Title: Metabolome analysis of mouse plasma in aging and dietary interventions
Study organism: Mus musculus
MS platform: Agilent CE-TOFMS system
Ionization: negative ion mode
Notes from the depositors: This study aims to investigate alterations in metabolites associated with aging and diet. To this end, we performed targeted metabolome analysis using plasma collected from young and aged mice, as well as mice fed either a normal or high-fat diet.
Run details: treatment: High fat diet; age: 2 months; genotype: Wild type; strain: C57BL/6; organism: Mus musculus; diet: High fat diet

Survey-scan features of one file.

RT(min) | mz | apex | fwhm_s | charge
10.06 | 61.263 | 2.2e3 | 13 | -
10.06 | 92.492 | 1.9e3 | 5 | -
10.08 | 60.573 | 3.7e3 | 7 | -
10.08 | 60.727 | 3.1e3 | 5 | -
10.08 | 61.408 | 1.9e3 | 11 | -
10.08 | 152.059 | 1.8e3 | 18 | -
10.08 | 61.847 | 1.5e3 | 5 | -
10.09 | 122.037 | 2.5e3 | 5 | -
10.09 | 118.097 | 2.0e3 | 10 | -
10.10 | 58.971 | 4.6e3 | 6 | -
10.11 | 92.218 | 4.2e3 | 11 | -
10.11 | 92.291 | 3.3e3 | 13 | -
10.12 | 60.166 | 7.3e3 | 31 | -
10.13 | 210.009 | 9.6e3 | 5 | -
10.13 | 59.868 | 8.9e3 | 5 | -
10.13 | 61.113 | 2.6e3 | 7 | -
10.13 | 682.024 | 2.0e3 | 96 | -
10.14 | 94.018 | 4.0e3 | 8 | -
10.14 | 62.028 | 2.3e3 | 4 | -
10.15 | 60.265 | 5.9e3 | 7 | -
10.15 | 294.982 | 1.7e3 | 118 | -
10.17 | 118.565 | 1.8e3 | 11 | -
10.18 | 60.148 | 7.1e3 | 4 | -
10.18 | 118.527 | 1.9e3 | 7 | -
10.19 | 94.997 | 2.0e3 | 5 | -
10.19 | 121.407 | 1.9e3 | 7 | -
10.19 | 118.135 | 1.8e3 | 8 | -
10.19 | 61.728 | 1.6e3 | 5 | -
10.20 | 99.008 | 7.2e3 | 4 | -
10.20 | 113.024 | 2.5e3 | 4 | -
10.20 | 118.312 | 2.0e3 | 3 | -
10.21 | 60.121 | 9.2e3 | 6 | -
10.21 | 194.989 | 2.1e3 | 5 | -
10.21 | 61.637 | 1.6e3 | 9 | -
10.22 | 92.133 | 1.0e4 | 9 | -
10.22 | 124.040 | 2.3e3 | 9 | -
10.22 | 92.459 | 2.2e3 | 7 | -
10.22 | 77.023 | 1.6e3 | 26 | -
10.23 | 59.959 | 7.6e3 | 7 | -
10.24 | 61.204 | 2.3e3 | 5 | -
10.25 | 60.166 | 7.2e3 | 5 | -
10.25 | 118.970 | 1.7e3 | 10 | -
10.28 | 60.808 | 2.8e3 | 5 | -
10.29 | 60.663 | 3.5e3 | 6 | -
10.31 | 123.989 | 1.9e3 | 4 | -
10.32 | 60.582 | 3.6e3 | 5 | -
10.32 | 92.486 | 2.0e3 | 11 | -
10.33 | 194.989 | 1.9e3 | 7 | -
10.33 | 118.160 | 1.9e3 | 5 | -
10.34 | 59.743 | 1.2e4 | 5 | -
10.34 | 60.564 | 4.0e3 | 7 | -
10.37 | 61.381 | 2.0e3 | 7 | -
10.37 | 123.994 | 1.9e3 | 10 | -
10.37 | 118.730 | 1.8e3 | 6 | -
10.38 | 120.173 | 7.4e3 | 12 | -
10.38 | 120.779 | 2.9e3 | 8 | -
10.38 | 121.419 | 2.0e3 | 5 | -
10.39 | 121.278 | 2.2e3 | 7 | -
10.40 | 120.575 | 3.6e3 | 5 | -
10.40 | 61.454 | 2.0e3 | 5 | -
10.41 | 59.850 | 9.4e3 | 7 | -
10.41 | 61.172 | 2.6e3 | 11 | -
10.41 | 121.265 | 2.2e3 | 5 | -
10.41 | 121.855 | 1.4e3 | 7 | -
10.41 | 89.024 | 1.4e3 | 13 | -
10.42 | 134.047 | 2.2e3 | 3 | -
10.43 | 60.184 | 6.8e3 | 15 | -
10.43 | 60.401 | 4.8e3 | 7 | -
10.43 | 149.010 | 2.9e3 | 3 | -
10.43 | 120.869 | 2.6e3 | 5 | -
10.43 | 106.025 | 1.9e3 | 13 | -
10.44 | 94.018 | 4.2e3 | 8 | -
10.44 | 58.651 | 4.0e3 | 8 | -
10.44 | 94.991 | 2.1e3 | 52 | -
10.44 | 92.498 | 2.1e3 | 6 | -
10.45 | 60.166 | 6.9e3 | 14 | -
10.45 | 118.046 | 2.0e3 | 6 | -
10.45 | 92.655 | 1.4e3 | 5 | -
10.47 | 194.984 | 1.8e3 | 14 | -
10.48 | 92.190 | 4.7e3 | 10 | -
10.48 | 61.090 | 3.0e3 | 7 | -
10.48 | 152.064 | 2.2e3 | 23 | -
10.50 | 60.586 | 3.6e3 | 5 | -
10.52 | 92.314 | 3.1e3 | 3 | -
10.52 | 152.059 | 2.1e3 | 7 | -
10.53 | 119.713 | 1.1e4 | 6 | -
10.53 | 75.980 | 2.6e3 | 148 | -
10.53 | 60.954 | 2.5e3 | 7 | -
10.54 | 118.933 | 1.7e3 | 5 | -
10.55 | 121.515 | 1.7e3 | 7 | -
10.55 | 118.964 | 1.7e3 | 9 | -
10.58 | 73.030 | 1.6e3 | 60 | -
10.59 | 58.887 | 4.3e3 | 11 | -
10.60 | 60.582 | 3.7e3 | 17 | -
10.60 | 194.988 | 2.0e3 | 15 | -
10.61 | 92.548 | 1.8e3 | 3 | -
10.61 | 61.555 | 1.7e3 | 7 | -
10.62 | 59.742 | 1.2e4 | 5 | -
10.62 | 120.728 | 2.9e3 | 7 | -
10.63 | 121.676 | 1.6e3 | 7 | -
